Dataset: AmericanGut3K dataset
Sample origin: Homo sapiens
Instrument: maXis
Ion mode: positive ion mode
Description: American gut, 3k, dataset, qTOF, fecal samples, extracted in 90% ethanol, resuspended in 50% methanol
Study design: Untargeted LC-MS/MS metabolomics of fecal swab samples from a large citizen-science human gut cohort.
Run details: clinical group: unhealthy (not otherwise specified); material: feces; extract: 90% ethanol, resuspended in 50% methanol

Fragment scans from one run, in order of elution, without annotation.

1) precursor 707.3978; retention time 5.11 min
  707.4016 (999)
  679.0864 (69)
  641.3788 (105)
  631.4659 (73)
  627.2870 (62)
  559.2822 (65)
  539.9605 (73)
  459.1879 (111)
  363.1536 (71)
  263.1251 (118)
  244.2073 (69)
  177.1046 (65)
  143.0838 (67)
  89.0595 (136)

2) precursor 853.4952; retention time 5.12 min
  380.1272 (107)
  379.1284 (641)
  217.0684 (84)
  206.0771 (137)
  205.0687 (999)
  187.0603 (303)
  176.0646 (89)
  175.0582 (876)
  169.0449 (88)
  157.0486 (135)
  139.0372 (79)
  127.0376 (296)
  115.0362 (114)
  97.0253 (144)

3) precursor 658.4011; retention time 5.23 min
  658.3992 (999)
  637.3402 (92)
  482.3663 (287)
  481.3613 (619)
  461.1956 (95)
  357.1383 (80)
  351.1493 (64)
  343.1272 (93)
  217.0364 (136)
  199.0254 (75)
  197.9870 (88)
  164.0121 (82)
  161.1302 (72)
  133.0836 (170)

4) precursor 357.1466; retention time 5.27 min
  357.1438 (999)
  349.0215 (77)
  332.3172 (112)
  332.1956 (137)
  329.3263 (60)
  314.1801 (71)
  297.1766 (80)
  293.1232 (82)
  258.9929 (63)
  250.0395 (66)
  225.2096 (66)
  200.1024 (91)
  200.0130 (99)
  85.0680 (93)

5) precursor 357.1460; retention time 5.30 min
  357.1466 (999)
  355.2535 (59)
  341.1632 (82)
  331.1930 (62)
  313.1469 (62)
  283.1866 (84)
  232.9969 (55)
  183.0834 (57)
  182.0596 (77)
  171.0460 (87)
  157.0897 (62)
  135.1207 (69)
  95.0846 (67)
  85.0268 (55)

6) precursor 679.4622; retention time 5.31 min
  679.4621 (999)
  677.2938 (65)
  676.3688 (50)
  643.1954 (43)
  557.7616 (54)
  443.3059 (54)
  392.4415 (43)
  380.0995 (43)
  365.2592 (44)
  357.1500 (89)
  343.1294 (95)
  302.1779 (47)
  298.1737 (44)
  149.1334 (42)

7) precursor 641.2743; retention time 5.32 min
  641.2809 (999)
  639.2909 (183)
  581.2649 (212)
  579.2780 (110)
  522.2371 (66)
  521.2390 (90)
  461.2212 (79)
  402.1948 (78)
  274.9657 (66)
  218.1617 (66)
  200.1495 (173)
  199.1473 (240)
  163.0254 (69)
  149.1267 (83)

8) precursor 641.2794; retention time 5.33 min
  641.2858 (999)
  639.2924 (398)
  581.3057 (145)
  581.2509 (378)
  579.2696 (119)
  521.2297 (307)
  519.2563 (152)
  461.2219 (155)
  399.2162 (124)
  343.1230 (142)
  199.1454 (309)
  168.0398 (142)
  145.0997 (112)
  125.0970 (112)

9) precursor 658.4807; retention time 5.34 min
  656.8937 (119)
  655.3819 (113)
  655.3406 (164)
  483.3276 (108)
  357.1456 (297)
  349.2577 (110)
  291.2142 (382)
  233.1805 (170)
  176.1372 (164)
  175.1306 (578)
  149.1279 (119)
  118.0930 (167)
  117.0898 (999)
  115.0803 (108)

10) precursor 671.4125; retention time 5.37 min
  671.4198 (999)
  669.3274 (59)
  578.3629 (58)
  465.1599 (64)
  358.1451 (281)
  357.1467 (872)
  351.4250 (54)
  309.2183 (53)
  263.2066 (59)
  249.0769 (70)
  189.0655 (53)
  133.0660 (58)
  116.0680 (68)
  101.0708 (61)

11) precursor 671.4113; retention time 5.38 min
  671.4169 (631)
  668.3302 (72)
  418.2547 (60)
  359.1492 (70)
  358.1470 (193)
  357.1470 (999)
  351.1325 (58)
  343.1356 (62)
  331.1102 (62)
  245.1244 (74)
  225.0531 (60)
  175.1294 (88)
  139.1059 (66)
  89.0582 (62)

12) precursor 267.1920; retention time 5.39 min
  267.1927 (999)
  243.0727 (54)
  189.1228 (81)
  186.0776 (104)
  137.1235 (64)
  98.9838 (151)
  95.0830 (101)

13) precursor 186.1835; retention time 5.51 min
  186.1845 (999)
  180.0222 (115)
  167.1368 (106)
  163.9366 (52)
  149.1332 (135)
  125.0985 (52)
  95.0860 (55)
  85.0998 (98)

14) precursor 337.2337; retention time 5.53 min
  337.2314 (999)
  335.2156 (164)
  298.0749 (79)
  250.1861 (65)
  243.1177 (68)
  231.0779 (54)
  221.1133 (68)
  208.1170 (65)
  199.1311 (48)
  198.1900 (71)
  187.1396 (79)
  179.1031 (56)
  154.9420 (62)
  119.0441 (62)

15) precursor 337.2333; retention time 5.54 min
  337.2316 (999)
  335.2194 (50)
  321.2295 (41)
  315.1036 (54)
  283.1208 (35)
  267.1082 (44)
  249.1936 (36)
  225.1114 (30)
  196.1302 (30)
  189.1582 (38)
  152.0774 (39)
  151.0677 (39)
  133.0780 (46)
  125.0557 (25)

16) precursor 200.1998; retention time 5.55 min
  200.1974 (999)
  176.9606 (48)
  135.9427 (119)

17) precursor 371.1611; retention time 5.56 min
  371.1618 (999)
  369.2278 (123)
  355.2680 (67)
  346.2116 (151)
  337.2205 (87)
  331.1862 (90)
  315.0406 (90)
  311.1908 (64)
  301.0089 (104)
  270.1364 (90)
  249.1379 (78)
  197.1889 (87)
  133.0849 (84)
  109.0986 (73)

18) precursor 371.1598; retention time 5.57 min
  371.1592 (999)
  364.9751 (75)
  349.0016 (105)
  347.2402 (98)
  346.2208 (190)
  335.2511 (79)
  333.1957 (72)
  328.1949 (160)
  312.9118 (88)
  255.2138 (111)
  225.1920 (75)
  153.0723 (85)
  121.0958 (72)
  93.0662 (72)

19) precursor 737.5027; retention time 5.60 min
  737.5048 (999)
  735.3395 (25)
  734.3743 (20)
  733.4789 (19)
  661.4489 (16)
  620.3509 (20)
  496.2776 (17)
  397.3239 (18)
  377.0994 (16)
  263.2102 (18)
  192.0995 (16)
  179.1294 (17)
  121.0614 (18)
  95.0828 (26)

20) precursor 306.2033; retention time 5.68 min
  306.2060 (485)
  288.1068 (56)
  263.2144 (38)
  245.1649 (72)
  244.1683 (999)
  229.1463 (259)
  221.1156 (38)
  202.1170 (63)
  176.0447 (58)
  145.1215 (56)
  85.1023 (65)

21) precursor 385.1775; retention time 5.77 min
  365.3255 (486)
  353.9375 (702)
  340.2982 (567)
  322.6970 (891)
  296.0139 (432)
  281.0234 (756)
  245.1065 (729)
  221.1300 (999)
  191.1725 (837)
  137.0017 (486)
  130.0265 (810)
  120.0679 (621)
  84.0812 (783)

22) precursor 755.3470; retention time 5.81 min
  755.3479 (999)
  753.3801 (465)
  752.4020 (127)
  751.3766 (107)
  695.3203 (166)
  694.3541 (132)
  693.3505 (142)
  635.3160 (132)
  621.7755 (89)
  515.2702 (114)
  371.1537 (201)
  172.0999 (85)
  169.1021 (99)
  131.0837 (87)

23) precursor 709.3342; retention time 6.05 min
  709.3407 (999)
  707.4349 (114)
  707.3621 (148)
  706.4354 (176)
  702.7981 (91)
  649.3326 (202)
  590.3195 (102)
  589.3015 (108)
  407.2646 (88)
  389.2552 (97)
  297.1899 (88)
  227.1847 (91)
  206.1150 (100)
  147.0478 (120)

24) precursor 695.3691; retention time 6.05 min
  695.3619 (999)
  691.9589 (130)
  637.3167 (134)
  635.3468 (186)
  615.3478 (141)
  577.2987 (172)
  517.2957 (141)
  515.2907 (169)
  455.2730 (176)
  385.1753 (165)
  315.2282 (179)
  285.1066 (151)
  255.2058 (141)
  232.1389 (197)

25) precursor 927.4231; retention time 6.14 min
  927.4203 (999)
  925.5492 (221)
  925.4489 (310)
  868.4004 (74)
  867.3931 (214)
  807.3972 (101)
  771.5069 (73)
  747.3522 (120)
  249.1593 (78)
  173.1302 (71)
  133.0835 (85)
  129.0729 (85)
  122.0565 (69)
  97.0666 (71)

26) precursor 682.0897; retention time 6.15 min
  682.0898 (999)
  680.4431 (754)
  680.1057 (327)
  451.2303 (250)
  407.2000 (194)
  390.2678 (181)
  291.2353 (173)
  276.1582 (207)
  247.2049 (175)
  188.1038 (241)
  177.1109 (290)
  133.0859 (542)
  121.0631 (190)
  89.0581 (557)

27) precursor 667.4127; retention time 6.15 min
  667.4138 (999)
  665.7594 (517)
  665.4249 (299)
  291.2274 (282)
  254.1402 (213)
  248.2059 (253)
  247.2029 (249)
  221.1362 (213)
  177.1093 (491)
  144.0777 (268)
  133.0843 (893)
  121.0632 (218)
  89.0582 (715)
  85.1013 (409)

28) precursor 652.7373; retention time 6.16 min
  652.7350 (788)
  651.0794 (607)
  650.7533 (516)
  647.0534 (200)
  646.7203 (225)
  645.0729 (216)
  355.2282 (224)
  291.2333 (295)
  221.1351 (421)
  177.1105 (637)
  144.0763 (330)
  133.0840 (999)
  124.0798 (248)
  89.0574 (681)

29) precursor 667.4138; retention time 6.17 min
  667.4086 (999)
  665.7559 (407)
  665.4277 (361)
  659.7445 (174)
  407.2011 (192)
  291.2322 (220)
  243.1536 (131)
  221.1356 (208)
  210.1165 (200)
  177.1097 (455)
  144.0785 (136)
  133.0848 (655)
  121.0637 (128)
  89.0582 (333)

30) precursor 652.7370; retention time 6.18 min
  652.7336 (999)
  651.0859 (263)
  650.7457 (218)
  645.4028 (186)
  451.2262 (205)
  291.2314 (227)
  247.2074 (346)
  221.1388 (269)
  177.1116 (362)
  155.0981 (258)
  147.0786 (211)
  133.0862 (494)
  131.0664 (191)
  89.0579 (544)
